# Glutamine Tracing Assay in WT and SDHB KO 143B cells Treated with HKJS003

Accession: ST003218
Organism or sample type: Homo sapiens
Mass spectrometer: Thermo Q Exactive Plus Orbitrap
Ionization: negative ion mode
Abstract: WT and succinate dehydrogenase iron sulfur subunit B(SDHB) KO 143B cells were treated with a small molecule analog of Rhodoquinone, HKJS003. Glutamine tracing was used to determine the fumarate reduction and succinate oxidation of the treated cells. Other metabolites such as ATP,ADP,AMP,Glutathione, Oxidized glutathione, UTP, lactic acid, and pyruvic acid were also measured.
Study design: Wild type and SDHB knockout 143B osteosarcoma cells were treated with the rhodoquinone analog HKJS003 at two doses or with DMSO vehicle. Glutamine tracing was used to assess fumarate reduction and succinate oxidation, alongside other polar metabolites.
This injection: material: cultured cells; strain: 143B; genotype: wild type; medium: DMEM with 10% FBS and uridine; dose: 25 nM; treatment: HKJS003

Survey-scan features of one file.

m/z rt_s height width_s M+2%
134.035 14 7.2e5 12 -
166.054 17 8.0e5 19 -
106.040 18 9.1e6 9 -
135.970 18 1.0e6 13 -
106.040 30 1.3e7 9 -
136.051 30 7.1e5 15 -
94.979 34 1.8e6 53 -
135.970 36 1.0e6 34 -
143.107 36 8.6e5 6 -
166.053 46 8.2e5 36 -
143.107 47 9.8e5 15 -
136.051 52 7.2e5 28 -
143.107 58 8.6e5 6 -
109.040 63 1.6e6 7 -
135.970 63 9.6e5 6 -
80.964 65 6.9e5 12 -
136.051 69 5.3e5 7 -
106.040 71 9.2e6 13 -
135.970 72 9.6e5 19 -
106.040 75 6.2e6 7 -
166.053 75 8.4e5 15 -
80.964 78 7.2e5 16 -
143.107 82 9.5e5 73 -
136.051 82 5.4e5 10 -
80.964 94 7.2e5 42 -
136.051 94 6.8e5 7 -
109.040 95 2.8e6 70 -
166.054 95 8.6e5 18 -
94.979 98 1.7e6 20 -
136.051 100 4.8e5 7 -
106.040 104 8.2e6 6 -
94.979 107 1.7e6 35 -
106.040 114 9.1e6 26 -
885.551 116 4.9e5 9 -
265.148 117 4.6e6 8 4
473.283 117 6.5e5 9 6
281.249 120 2.0e6 10 -
253.217 121 1.8e6 9 1
248.080 122 2.2e6 9 -
241.217 122 7.8e5 10 -
819.560 122 4.5e5 13 -
227.201 122 1.4e6 11 2
846.588 123 1.0e6 22 22
792.541 123 1.0e6 16 -
374.245 123 6.8e5 7 -
821.576 123 6.4e5 22 -
225.186 123 5.1e5 8 -
236.096 123 8.9e5 7 6
818.557 125 8.1e5 14 -
241.072 125 4.9e5 9 -
352.076 125 8.0e5 9 4
820.573 126 1.4e6 22 -
429.081 126 5.0e5 9 4
329.191 132 4.3e5 7 -
192.048 135 2.5e7 7 4
333.092 135 1.6e7 7 4
289.102 135 5.0e6 7 4
582.342 136 4.5e5 9 -
143.107 138 1.1e6 39 -
556.326 139 6.4e5 9 16
109.040 140 1.8e6 9 -
242.176 143 5.0e5 7 -
207.012 146 4.9e5 9 -
85.998 146 4.6e5 253 -
83.024 148 3.5e6 46 -
129.055 149 2.3e7 7 1
285.126 149 9.3e5 6 2
236.093 151 1.4e6 4 -
526.166 151 4.2e5 4 -
202.108 152 1.4e6 6 -
166.054 154 1.0e6 55 -
106.040 155 1.4e7 10 -
109.040 155 2.8e6 16 -
131.035 155 1.7e6 17 -
92.024 155 1.0e6 17 -
135.970 155 9.1e5 12 -
116.927 155 8.4e5 31 -
136.051 155 8.3e5 17 -
94.979 158 1.7e6 23 -
130.040 159 1.2e6 20 -
134.035 171 1.2e6 17 -
92.024 171 1.0e6 12 -
136.051 171 9.6e5 12 -
105.045 171 9.4e5 54 -
98.024 171 7.9e5 201 -
99.019 171 6.8e5 41 -
108.019 171 4.9e5 12 -
172.062 171 4.9e5 31 -
213.089 171 4.4e5 29 -
76.003 171 4.1e5 12 -
106.040 172 1.5e7 22 -
175.062 172 5.8e5 35 -
94.979 175 1.7e6 20 -
115.039 177 1.9e6 25 -
134.046 184 8.1e5 212 -
116.927 188 7.0e5 36 -
190.054 190 8.6e5 28 -
136.051 190 7.7e5 17 -
143.107 194 8.9e5 44 -
135.011 194 7.6e5 15 -
353.049 199 2.2e6 13 4
135.970 199 1.0e6 55 -
136.051 202 5.8e5 6 -
92.024 210 1.2e6 42 -
136.051 210 9.7e5 13 -
80.964 210 7.8e5 134 -
166.053 216 9.7e5 26 -
183.066 216 8.4e5 13 -
143.107 221 8.7e5 9 -
136.051 225 8.0e5 9 -
116.927 226 6.7e5 15 -
168.066 232 1.2e6 15 -
143.107 232 9.1e5 13 -
116.927 235 6.6e5 7 -
136.051 238 7.9e5 22 -
135.970 245 1.0e6 31 -
111.019 247 4.6e6 15 -
116.927 250 6.8e5 15 -
92.024 251 1.1e6 26 -
106.040 252 1.4e7 13 -
135.970 255 1.0e6 9 -
87.007 257 1.5e6 17 -
220.101 261 8.2e5 18 6
109.040 263 3.9e6 41 -
136.051 263 1.1e6 26 -
105.045 263 1.1e6 30 -
123.055 263 1.1e6 48 -
107.024 263 9.8e5 49 -
81.044 263 7.3e5 46 -
76.003 263 5.9e5 7 -
437.215 270 9.1e5 16 4
218.103 271 2.9e7 22 -
240.085 271 5.4e5 23 -
88.039 271 5.0e5 13 -
94.979 273 2.1e6 94 -
118.040 273 1.5e6 22 -
135.970 273 1.2e6 81 -
281.099 273 1.0e6 22 -
307.113 280 4.5e5 26 -
148.051 284 1.3e6 7 -
181.050 284 9.2e5 17 -
109.040 286 3.7e6 30 -
120.056 286 1.4e6 61 -
111.019 287 2.2e6 7 -
91.029 287 1.9e6 20 -
82.029 287 1.5e6 32 -
190.072 290 1.3e6 17 -
164.071 293 2.1e7 14 -
243.062 293 6.0e6 14 2
128.034 293 1.7e6 33 -
408.142 293 1.6e6 13 3
80.964 293 8.6e5 40 -
279.039 293 7.5e5 14 -
147.044 293 6.8e5 14 -
306.058 293 3.3e6 14 -
111.019 294 3.2e6 13 -
89.023 299 4.0e6 4 -
134.035 299 1.5e6 29 -
150.066 299 9.6e5 34 -
131.035 303 2.2e6 24 -
92.024 303 1.4e6 39 -
122.035 303 1.2e6 19 -
90.008 303 7.8e5 14 -
93.008 303 6.7e5 19 -
146.035 303 4.6e5 30 -
123.055 304 9.9e5 47 -
116.927 304 5.6e5 63 -
138.066 304 5.0e5 152 -
94.979 306 3.1e6 36 -
118.040 307 1.8e6 23 -
120.056 307 1.7e6 22 -
130.040 307 1.7e6 34 -
107.043 307 1.2e6 36 -
172.062 307 6.9e5 19 -
202.073 307 5.1e5 24 -
184.062 307 4.5e5 24 -
90.026 309 4.8e6 10 -
128.034 310 1.6e6 4 -
130.086 310 9.5e5 6 -
89.020 310 8.3e5 10 -
109.040 312 3.4e6 4 -
89.023 313 1.4e8 7 -
120.056 313 1.4e6 4 -
187.041 314 7.0e6 14 1
186.045 314 1.9e6 14 27
91.027 314 1.1e6 17 -
89.023 316 1.5e8 10 -
157.123 316 3.5e6 69 -
87.008 316 8.1e5 26 -
109.040 317 4.0e6 6 -
131.083 317 2.0e6 6 -
83.024 319 4.4e6 122 -
76.003 319 6.3e5 11 -
143.107 320 9.8e5 92 -
109.040 323 3.7e6 6 -
146.965 323 1.5e6 14 -
80.964 323 7.8e5 29 -
130.086 324 2.3e7 33 1
89.023 327 3.9e7 9 -
107.035 330 7.8e6 30 -
